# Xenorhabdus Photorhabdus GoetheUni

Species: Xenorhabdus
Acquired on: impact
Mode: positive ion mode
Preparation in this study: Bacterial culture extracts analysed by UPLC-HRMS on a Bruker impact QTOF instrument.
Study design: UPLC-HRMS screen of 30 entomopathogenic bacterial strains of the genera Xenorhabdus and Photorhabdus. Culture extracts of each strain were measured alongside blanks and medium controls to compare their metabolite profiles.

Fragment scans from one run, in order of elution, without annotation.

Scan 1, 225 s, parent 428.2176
{mz=110.069 int=100; mz=380.172 int=97; mz=269.106 int=64; mz=217.118 int=63; mz=380.674 int=57; mz=101.069 int=55; mz=397.166 int=44; mz=302.145 int=42; mz=104.051 int=36; mz=363.176 int=30}

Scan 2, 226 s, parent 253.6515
{mz=120.080 int=100; mz=110.069 int=94; mz=97.099 int=48; mz=156.077 int=31; mz=95.083 int=24; mz=144.082 int=24; mz=216.082 int=22; mz=130.067 int=21; mz=97.063 int=21; mz=133.086 int=21}

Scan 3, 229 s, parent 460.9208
{mz=460.922 int=100; mz=243.134 int=21; mz=229.154 int=15; mz=455.238 int=13; mz=215.140 int=12; mz=459.229 int=10; mz=229.117 int=9; mz=244.131 int=9; mz=217.119 int=9; mz=457.280 int=9}

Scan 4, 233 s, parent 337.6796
{mz=244.129 int=100; mz=143.117 int=100; mz=147.075 int=57; mz=130.049 int=42; mz=233.128 int=42; mz=136.074 int=31; mz=227.103 int=20; mz=261.123 int=18; mz=245.132 int=13; mz=171.113 int=10}

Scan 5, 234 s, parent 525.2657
{mz=314.171 int=100; mz=217.118 int=32; mz=244.129 int=18; mz=315.174 int=18; mz=183.148 int=10; mz=211.144 int=10}

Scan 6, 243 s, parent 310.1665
{mz=104.051 int=100; mz=244.165 int=96; mz=308.102 int=41; mz=147.112 int=34; mz=251.121 int=32; mz=217.133 int=31; mz=120.079 int=26; mz=130.048 int=23; mz=129.101 int=21; mz=279.116 int=19}

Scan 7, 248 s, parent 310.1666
{mz=244.165 int=100; mz=104.051 int=90; mz=217.133 int=30; mz=147.111 int=21; mz=129.100 int=18; mz=120.079 int=17; mz=251.122 int=14; mz=245.129 int=14; mz=245.167 int=14; mz=226.155 int=14}

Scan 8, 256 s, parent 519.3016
{mz=519.301 int=100; mz=314.171 int=69; mz=244.128 int=34; mz=515.763 int=29; mz=516.275 int=29; mz=227.175 int=27; mz=286.175 int=25; mz=517.764 int=22; mz=116.069 int=20; mz=199.181 int=20}

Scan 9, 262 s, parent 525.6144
{mz=525.616 int=100; mz=213.123 int=68; mz=245.130 int=30; mz=341.219 int=25; mz=314.169 int=24; mz=200.138 int=20; mz=523.788 int=18; mz=244.128 int=17; mz=523.297 int=17; mz=230.115 int=16}

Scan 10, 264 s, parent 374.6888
{mz=244.165 int=100; mz=167.081 int=70; mz=233.095 int=34; mz=185.092 int=34; mz=217.133 int=22; mz=147.111 int=18; mz=245.148 int=13; mz=215.085 int=12; mz=245.168 int=12; mz=245.130 int=10}

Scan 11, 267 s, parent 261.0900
{mz=136.074 int=100; mz=160.074 int=58; mz=98.057 int=50; mz=110.070 int=44; mz=132.080 int=41; mz=111.077 int=34; mz=167.073 int=30; mz=144.078 int=29; mz=137.076 int=28; mz=120.077 int=27}

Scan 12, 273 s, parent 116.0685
{mz=103.054 int=100; mz=101.027 int=24; mz=113.106 int=19; mz=100.938 int=18; mz=114.089 int=17; mz=102.045 int=14}
